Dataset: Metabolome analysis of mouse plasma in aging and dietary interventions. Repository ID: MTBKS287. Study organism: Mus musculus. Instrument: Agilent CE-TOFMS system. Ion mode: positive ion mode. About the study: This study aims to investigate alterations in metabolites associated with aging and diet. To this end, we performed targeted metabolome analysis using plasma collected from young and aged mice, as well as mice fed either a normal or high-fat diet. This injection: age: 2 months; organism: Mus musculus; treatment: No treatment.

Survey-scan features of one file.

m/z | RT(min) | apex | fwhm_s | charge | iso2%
66.333 | 35.70 | 6.7e3 | 7 | - | -
97.211 | 35.70 | 2.6e3 | 11 | - | -
297.239 | 35.71 | 3.1e3 | 7 | - | -
83.150 | 35.71 | 2.8e3 | 5 | - | -
65.996 | 35.74 | 8.9e3 | 5 | - | -
64.018 | 35.74 | 3.1e3 | 20 | - | -
64.016 | 35.76 | 3.0e3 | 5 | - | -
93.087 | 35.77 | 5.0e3 | 5 | - | -
66.709 | 35.79 | 4.4e3 | 5 | - | -
107.069 | 35.81 | 3.6e3 | 3 | - | -
116.996 | 35.84 | 5.1e3 | 3 | - | -
66.959 | 35.85 | 3.3e3 | 5 | - | -
297.239 | 35.86 | 2.7e3 | 7 | 1 | -
66.799 | 35.88 | 3.8e3 | 3 | - | -
66.987 | 35.88 | 3.4e3 | 5 | - | -
153.031 | 35.93 | 7.1e3 | 15 | - | -
425.220 | 35.93 | 6.6e3 | 4 | - | -
68.022 | 35.96 | 4.3e3 | 21 | - | -
182.038 | 35.98 | 2.9e3 | 7 | - | -
116.996 | 36.00 | 5.7e3 | 5 | - | -
64.017 | 36.01 | 3.2e3 | 19 | - | -
87.042 | 36.01 | 3.1e3 | 83 | - | -
93.049 | 36.01 | 2.9e3 | 5 | - | -
75.080 | 36.03 | 5.8e3 | 25 | - | -
67.314 | 36.05 | 2.8e3 | 13 | - | -
97.203 | 36.05 | 2.6e3 | 5 | - | -
425.219 | 36.06 | 6.7e3 | 13 | 1 | -
147.041 | 36.08 | 2.7e3 | 76 | - | -
67.166 | 36.09 | 3.8e3 | 7 | - | -
107.069 | 36.09 | 3.5e3 | 9 | - | -
153.031 | 36.11 | 7.4e3 | 52 | - | -
66.484 | 36.11 | 5.4e3 | 5 | - | -
84.959 | 36.13 | 2.7e3 | 8 | - | -
66.253 | 36.15 | 7.6e3 | 6 | - | -
116.996 | 36.16 | 5.6e3 | 13 | - | -
66.672 | 36.16 | 4.3e3 | 6 | - | -
66.851 | 36.17 | 3.8e3 | 5 | - | -
135.023 | 36.17 | 2.9e3 | 7 | - | -
297.245 | 36.18 | 2.6e3 | 14 | - | -
67.389 | 36.18 | 2.6e3 | 6 | - | -
68.019 | 36.19 | 3.9e3 | 9 | - | -
66.889 | 36.21 | 3.3e3 | 3 | - | -
66.352 | 36.24 | 6.4e3 | 9 | - | -
67.285 | 36.24 | 2.8e3 | 9 | - | -
425.213 | 36.26 | 6.4e3 | 8 | - | -
134.039 | 36.26 | 2.6e3 | 75 | - | -
93.049 | 36.27 | 2.8e3 | 3 | - | -
66.903 | 36.29 | 3.4e3 | 7 | - | -
297.239 | 36.31 | 2.9e3 | 15 | 1 | -
66.230 | 36.33 | 8.3e3 | 9 | - | -
182.033 | 36.34 | 3.5e3 | 75 | - | -
97.216 | 36.34 | 2.5e3 | 6 | - | -
66.455 | 36.36 | 5.5e3 | 6 | - | -
66.253 | 36.38 | 7.9e3 | 5 | - | -
267.229 | 36.38 | 2.7e3 | 7 | - | -
87.080 | 36.39 | 3.0e3 | 38 | - | -
425.213 | 36.43 | 6.9e3 | 22 | - | -
66.502 | 36.45 | 5.2e3 | 9 | - | -
67.162 | 36.45 | 3.4e3 | 8 | - | -
51.105 | 36.45 | 2.5e3 | 129 | - | -
67.181 | 36.46 | 3.5e3 | 4 | - | -
67.314 | 36.46 | 2.7e3 | 5 | - | -
67.484 | 36.46 | 2.5e3 | 6 | - | -
67.252 | 36.47 | 2.9e3 | 7 | - | -
66.672 | 36.48 | 4.1e3 | 6 | - | -
55.037 | 36.50 | 1.1e4 | 9 | - | -
66.230 | 36.51 | 8.3e3 | 10 | - | -
116.991 | 36.53 | 5.8e3 | 6 | - | -
64.017 | 36.53 | 3.4e3 | 30 | - | -
165.014 | 36.53 | 2.7e3 | 50 | - | -
116.996 | 36.54 | 5.4e3 | 13 | - | -
135.027 | 36.54 | 3.0e3 | 8 | - | -
179.028 | 36.55 | 2.9e3 | 71 | - | -
84.962 | 36.55 | 2.8e3 | 47 | - | -
66.385 | 36.56 | 5.9e3 | 9 | - | -
162.991 | 36.56 | 5.6e3 | 61 | - | -
66.846 | 36.56 | 3.7e3 | 5 | - | -
185.000 | 36.56 | 2.7e3 | 4 | - | -
165.063 | 36.57 | 6.5e3 | 127 | - | -
258.110 | 36.58 | 2.8e3 | 17 | - | -
66.540 | 36.59 | 5.0e3 | 5 | - | -
297.239 | 36.60 | 2.7e3 | 11 | - | -
385.291 | 36.61 | 2.6e3 | 23 | - | -
66.625 | 36.64 | 4.5e3 | 7 | - | -
66.569 | 36.65 | 5.2e3 | 9 | - | -
68.020 | 36.65 | 4.1e3 | 4 | - | -
153.035 | 36.68 | 6.4e3 | 10 | - | -
68.998 | 36.68 | 5.5e3 | 83 | - | -
203.072 | 36.68 | 2.7e3 | 14 | - | -
93.052 | 36.69 | 2.7e3 | 5 | - | -
83.149 | 36.69 | 2.7e3 | 23 | - | -
66.521 | 36.70 | 5.0e3 | 3 | - | -
107.073 | 36.70 | 3.6e3 | 28 | - | -
66.253 | 36.71 | 8.3e3 | 10 | - | -
67.025 | 36.71 | 3.3e3 | 7 | - | -
66.644 | 36.73 | 4.6e3 | 7 | - | -
135.023 | 36.73 | 3.1e3 | 11 | - | -
87.081 | 36.73 | 3.0e3 | 47 | - | -
122.059 | 36.74 | 3.6e3 | 76 | - | -
66.029 | 36.76 | 9.0e3 | 11 | - | -
